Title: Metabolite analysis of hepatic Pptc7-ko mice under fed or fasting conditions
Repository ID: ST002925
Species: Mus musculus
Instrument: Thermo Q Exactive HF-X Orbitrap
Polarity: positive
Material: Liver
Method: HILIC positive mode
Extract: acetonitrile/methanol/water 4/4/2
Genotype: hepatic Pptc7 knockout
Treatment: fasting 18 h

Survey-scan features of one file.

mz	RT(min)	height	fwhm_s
896.768	0.46	1.8e6	3
339.289	0.46	1.7e6	2
898.783	0.46	1.6e6	3
658.538	0.46	1.6e6	2
617.513	0.46	1.4e6	2
874.782	0.46	1.4e6	2
636.554	0.46	1.4e6	2
870.753	0.46	1.3e6	3
601.518	0.46	1.0e6	2
599.502	0.46	1.0e6	2
920.767	0.46	9.2e5	2
575.503	0.46	8.3e5	2
614.483	0.46	7.1e5	2
846.751	0.46	6.0e5	2
877.723	0.46	5.1e5	2
944.767	0.46	5.0e5	2
946.783	0.46	4.1e5	2
144.982	0.47	3.8e6	32
427.243	0.47	3.6e6	2
417.253	0.47	3.5e6	3
383.179	0.47	3.0e6	3
130.159	0.47	2.6e6	4
188.056	0.47	2.4e6	4
148.025	0.47	2.0e6	3
390.274	0.48	3.7e6	3
172.079	0.48	3.4e6	4
630.617	0.48	2.0e6	2
392.775	0.48	1.6e6	2
393.790	0.49	2.8e6	3
505.410	0.49	2.2e6	6
375.795	0.49	2.0e6	3
361.235	0.49	1.9e6	3
395.200	0.50	3.2e6	3
116.071	0.50	2.8e6	4
133.101	0.50	2.7e6	3
391.384	0.50	2.6e6	4
132.048	0.50	2.1e6	5
107.293	0.50	1.1e6	4
178.032	0.51	3.9e6	4
234.185	0.51	3.5e6	2
308.243	0.51	3.4e6	2
461.347	0.51	1.6e6	5
210.127	0.52	3.5e6	3
172.133	0.52	2.1e6	3
138.127	0.52	2.0e6	35
181.101	0.52	1.9e6	4
573.378	0.52	1.6e6	6
127.039	0.52	1.4e6	3
83.050	0.53	3.3e6	3
252.138	0.53	3.1e6	2
115.054	0.53	2.6e6	3
411.179	0.53	2.6e6	3
235.148	0.53	2.3e6	2
173.096	0.53	2.2e6	3
69.034	0.53	2.1e6	2
414.656	0.53	2.1e6	2
80.050	0.53	2.0e6	4
103.054	0.53	3.8e6	3
111.044	0.53	3.6e6	3
144.081	0.53	3.6e6	3
270.242	0.53	3.5e6	3
85.029	0.53	3.4e6	2
279.122	0.53	3.3e6	3
553.255	0.53	3.3e6	3
415.759	0.53	3.3e6	3
413.148	0.53	2.8e6	2
277.106	0.53	2.8e6	2
528.269	0.53	2.5e6	4
256.045	0.53	1.8e6	3
351.309	0.53	1.6e6	3
146.096	0.53	1.3e6	3
413.195	0.54	3.4e6	3
417.288	0.54	3.1e6	3
962.502	0.54	2.2e6	3
409.161	0.54	2.1e6	2
123.080	0.54	1.9e6	4
366.300	0.54	1.8e6	5
241.133	0.54	1.5e6	2
296.258	0.55	1.1e6	2
569.229	0.56	3.6e6	3
386.325	0.56	2.4e6	3
392.312	0.56	2.0e6	5
120.081	0.56	1.9e6	3
214.180	0.56	1.4e6	3
199.990	0.57	1.9e6	3
112.076	0.57	1.4e6	3
397.306	0.57	1.1e6	3
389.267	0.57	4.7e5	3
658.508	0.58	4.0e6	2
122.096	0.58	3.5e6	3
343.077	0.58	3.4e6	2
268.226	0.58	3.3e6	2
226.180	0.58	3.2e6	2
577.518	0.58	3.1e6	2
243.206	0.58	3.0e6	2
431.205	0.58	2.9e6	2
628.498	0.58	2.8e6	2
746.561	0.58	2.6e6	2
448.232	0.58	2.6e6	2
702.535	0.58	2.4e6	2
300.289	0.58	2.4e6	3
216.195	0.58	2.4e6	2
244.190	0.58	2.4e6	3
288.017	0.58	2.3e6	2
603.534	0.58	2.3e6	3
511.229	0.58	1.7e6	5
198.185	0.58	1.7e6	2
109.101	0.58	1.6e6	2
156.102	0.58	1.5e6	2
95.086	0.58	1.4e6	3
212.164	0.58	1.4e6	2
155.118	0.58	1.3e6	2
364.284	0.58	1.1e6	2
258.206	0.58	7.8e5	2
279.231	0.58	6.7e5	2
517.330	0.58	3.4e6	2
599.502	0.58	2.9e6	3
836.542	0.58	2.8e6	7
361.273	0.58	2.7e6	3
623.502	0.58	2.6e6	2
522.285	0.58	2.4e6	3
575.502	0.58	2.2e6	3
246.152	0.58	2.0e6	2
762.504	0.58	2.0e6	32
126.022	0.58	8.7e5	3
520.269	0.58	6.8e5	7
724.525	0.58	6.5e5	2
716.521	0.59	3.9e6	3
344.227	0.59	3.9e6	3
432.279	0.59	2.8e6	2
388.252	0.59	2.7e6	3
476.306	0.59	2.6e6	2
744.552	0.59	2.5e6	6
520.332	0.59	2.4e6	2
564.358	0.59	2.0e6	2
887.562	0.59	1.9e6	3
738.506	0.59	1.8e6	3
904.589	0.59	1.7e6	3
608.384	0.59	1.3e6	3
327.200	0.59	1.2e6	4
75.045	0.59	1.2e6	6
603.292	0.59	1.1e6	2
549.183	0.59	1.1e6	2
714.505	0.59	9.1e5	2
583.323	0.59	8.7e5	2
652.411	0.59	8.3e5	2
341.304	0.59	6.6e5	2
552.238	0.59	5.9e5	3
758.568	0.59	5.5e5	5
551.180	0.59	4.3e5	3
289.248	0.59	4.0e5	2
244.227	0.60	2.6e6	2
365.156	0.60	2.3e6	6
393.209	0.60	2.0e6	3
437.234	0.60	1.6e6	2
525.287	0.60	1.3e6	2
196.126	0.60	1.1e6	6
569.313	0.60	1.1e6	2
558.246	0.60	9.6e5	4
414.174	0.60	9.1e5	5
226.216	0.60	6.8e5	2
859.527	0.60	6.0e5	9
657.365	0.60	4.9e5	4
408.285	0.60	3.8e5	4
349.183	0.61	2.8e6	3
279.204	0.61	2.2e6	6
277.104	0.61	2.0e6	5
332.315	0.61	1.8e6	3
210.079	0.61	1.7e6	7
233.078	0.61	1.3e6	5
346.331	0.61	9.4e5	6
383.143	0.61	8.2e5	4
238.147	0.61	5.9e5	7
374.362	0.61	5.0e5	5
177.112	0.61	4.6e5	4
332.330	0.62	3.4e6	7
318.300	0.62	2.9e6	6
294.022	0.62	1.3e6	6
256.299	0.62	1.1e6	6
212.149	0.62	1.0e6	5
337.104	0.62	9.4e5	5
330.336	0.62	8.1e5	7
243.120	0.62	7.7e5	4
270.315	0.62	6.5e5	5
307.235	0.62	6.0e5	4
272.092	0.62	4.2e5	5
260.129	0.62	4.2e5	4
360.362	0.62	3.5e5	8
735.333	0.62	3.3e5	4
186.995	0.63	2.1e6	5
457.180	0.63	1.2e6	16
74.061	0.63	4.9e5	13
189.052	0.63	4.3e5	4
248.038	0.63	4.1e5	5
421.316	0.64	3.7e6	10
553.255	0.64	3.2e6	6
232.061	0.64	2.5e6	5
554.256	0.64	2.2e6	6
316.211	0.64	2.0e6	4
909.544	0.64	2.0e6	5
284.200	0.64	1.6e6	4
471.306	0.64	1.0e6	3
576.236	0.64	9.3e5	4
268.998	0.64	8.9e5	5
275.277	0.64	8.4e5	7
374.302	0.64	7.9e5	7
202.969	0.64	7.0e5	6
459.177	0.64	4.7e5	4
390.297	0.64	4.6e5	6
852.398	0.64	4.6e5	6
931.525	0.64	4.2e5	3
121.032	0.64	3.9e5	10
409.161	0.64	3.9e5	6
289.293	0.64	3.8e5	11
280.207	0.64	3.5e5	4
206.077	0.64	3.2e5	4
114.091	0.65	3.6e6	3
199.999	0.65	2.7e6	6
181.028	0.65	2.2e6	6
832.583	0.65	1.4e6	4
834.598	0.65	1.2e6	4
814.533	0.65	1.2e6	6
763.508	0.65	9.7e5	15
199.001	0.65	7.2e5	6
395.167	0.65	7.2e5	5
858.524	0.65	6.4e5	16
222.054	0.65	5.9e5	6
544.267	0.65	5.6e5	5
284.972	0.65	5.0e5	5
835.528	0.65	4.7e5	5
503.282	0.65	4.6e5	5
854.566	0.65	3.5e5	3
832.460	0.65	3.4e5	8
129.102	0.65	3.4e5	6
110.060	0.65	3.2e5	25
303.308	0.65	3.0e5	6
782.568	0.65	2.2e6	4
165.051	0.65	1.5e6	6
810.598	0.65	1.3e6	4
122.722	0.65	1.2e6	3
828.549	0.65	7.4e5	4
830.566	0.65	6.9e5	3
645.239	0.65	5.9e5	4
804.551	0.65	5.8e5	4
834.524	0.65	5.1e5	8
168.123	0.65	4.7e5	6
788.517	0.66	2.3e6	14
599.389	0.66	1.7e6	2
712.299	0.66	1.3e6	10
812.515	0.66	1.2e6	3
122.096	0.66	9.9e5	9
589.326	0.66	7.7e5	8
639.349	0.66	7.3e5	6
748.526	0.66	7.0e5	6
784.484	0.66	5.5e5	3
810.499	0.66	4.5e5	3
780.550	0.66	4.4e5	4
456.168	0.66	4.0e5	10
802.476	0.66	3.7e5	3
124.076	0.66	3.5e5	3
774.537	0.66	3.4e5	4
480.245	0.66	3.3e5	11
118.123	0.66	3.1e5	66
164.074	0.67	1.4e6	6
636.330	0.67	5.8e5	9
398.179	0.67	5.6e5	3
257.266	0.67	3.3e5	8
376.197	0.68	1.0e6	4
576.331	0.68	4.5e5	7
446.253	0.69	2.8e6	10
638.346	0.69	1.6e6	9
120.966	0.69	1.1e6	56
79.042	0.69	9.7e5	13
174.938	0.69	4.7e5	4
815.537	0.69	4.3e5	15
445.291	0.69	3.0e5	13
158.964	0.70	7.8e5	6
123.127	0.70	4.2e5	5
306.278	0.70	3.4e5	12
79.990	0.71	3.1e6	12
708.510	0.71	1.4e6	9
118.086	0.71	7.3e5	11
713.303	0.71	4.9e5	10
164.967	0.71	3.2e5	11
156.138	0.71	3.1e5	10
658.508	0.71	3.1e5	16
237.123	0.72	4.6e5	7
130.065	0.72	3.2e5	25
129.066	0.72	3.0e5	8
89.071	0.73	3.7e5	23
498.307	0.74	7.5e5	9
90.092	0.74	7.2e5	11
550.265	0.74	3.6e5	15
124.076	0.74	3.2e5	6
599.389	0.75	1.7e6	5
86.097	0.75	1.6e6	11
299.100	0.75	1.4e6	12
539.264	0.75	1.4e6	10
123.146	0.75	7.9e5	8
791.455	0.75	5.6e5	6
525.371	0.75	5.2e5	7
300.700	0.75	5.0e5	5
960.540	0.75	4.3e5	11
119.060	0.76	2.6e6	8
653.321	0.76	9.7e5	12
244.190	0.76	5.7e5	6
746.560	0.76	3.0e5	5
74.097	0.76	1.3e6	13
247.115	0.76	1.0e6	8
259.201	0.76	7.6e5	3
298.168	0.76	4.2e5	14
137.071	0.76	3.8e5	12
452.393	0.76	3.3e5	22
499.356	0.76	3.0e5	12
291.272	0.76	3.0e5	4
407.301	0.77	1.1e6	12
528.270	0.77	8.9e5	16
694.494	0.77	8.3e5	7
449.348	0.77	5.5e5	11
540.534	0.77	3.3e5	13
374.362	0.77	3.1e5	5
228.232	0.77	3.0e5	3
584.472	0.77	3.0e5	21
294.022	0.78	2.4e6	3
272.040	0.78	1.5e6	5
132.102	0.78	1.3e6	5
376.318	0.78	4.1e5	6
447.307	0.78	3.8e5	4
776.511	0.78	3.6e5	18
569.146	0.78	3.3e5	4
567.149	0.78	3.2e5	5
219.112	0.79	1.5e6	3
122.969	0.79	1.0e6	9
202.086	0.79	8.7e5	2
784.484	0.79	3.8e5	9
79.022	0.80	2.2e6	7
701.408	0.81	1.1e6	15
136.940	0.81	9.2e5	54
163.086	0.81	5.9e5	3
714.505	0.81	3.0e5	4
721.505	0.82	1.4e6	18
659.389	0.82	1.3e6	3
620.437	0.82	9.5e5	3
726.460	0.82	8.5e5	10
907.629	0.82	6.0e5	3
72.081	0.82	4.6e5	13
460.378	0.82	4.3e5	4
196.096	0.84	3.7e6	5
170.117	0.84	8.1e5	5
136.075	0.84	5.6e5	5
610.300	0.84	5.1e5	4
137.059	0.84	4.5e5	6
469.326	0.84	4.2e5	7
250.110	0.84	4.1e5	5
123.144	0.85	4.0e6	12
119.060	0.85	2.3e6	5
233.078	0.85	1.4e6	5
212.149	0.85	1.4e6	4
272.092	0.85	9.2e5	6
716.413	0.85	4.6e5	7
89.060	0.85	4.4e5	7
102.092	0.85	4.3e5	3
122.362	0.85	3.4e5	7
179.070	0.85	3.4e5	4
123.755	0.85	3.1e5	13
226.056	0.86	4.5e5	4
446.362	0.86	4.0e5	6
138.091	0.87	2.3e6	7
123.390	0.87	2.1e6	3
122.721	0.87	2.0e6	2
248.038	0.87	8.1e5	5
223.141	0.87	3.8e5	2
231.170	0.87	3.1e5	3
177.112	0.87	3.1e5	8
79.042	0.88	1.4e6	3
168.123	0.88	4.8e5	5
798.505	0.88	3.5e5	5
183.112	0.88	3.0e5	11
397.219	0.89	6.8e5	3
263.121	0.89	6.0e5	3
78.034	0.89	4.6e5	4
787.506	0.90	3.0e6	18
277.104	0.90	1.9e6	4
475.146	0.90	1.4e6	4
125.071	0.90	1.1e6	16
96.045	0.90	9.0e5	17
231.072	0.90	5.8e5	4
301.118	0.90	4.5e5	3
181.107	0.90	4.3e5	4
266.172	0.90	4.0e5	5
122.047	0.90	3.9e5	16
912.537	0.90	3.6e5	9
439.170	0.90	3.5e5	7
247.165	0.90	3.0e5	3
409.182	0.90	3.0e5	5
108.056	0.90	1.8e6	16
373.078	0.90	1.1e6	3
477.142	0.90	8.2e5	3
238.164	0.90	5.4e5	3
375.075	0.90	5.1e5	3
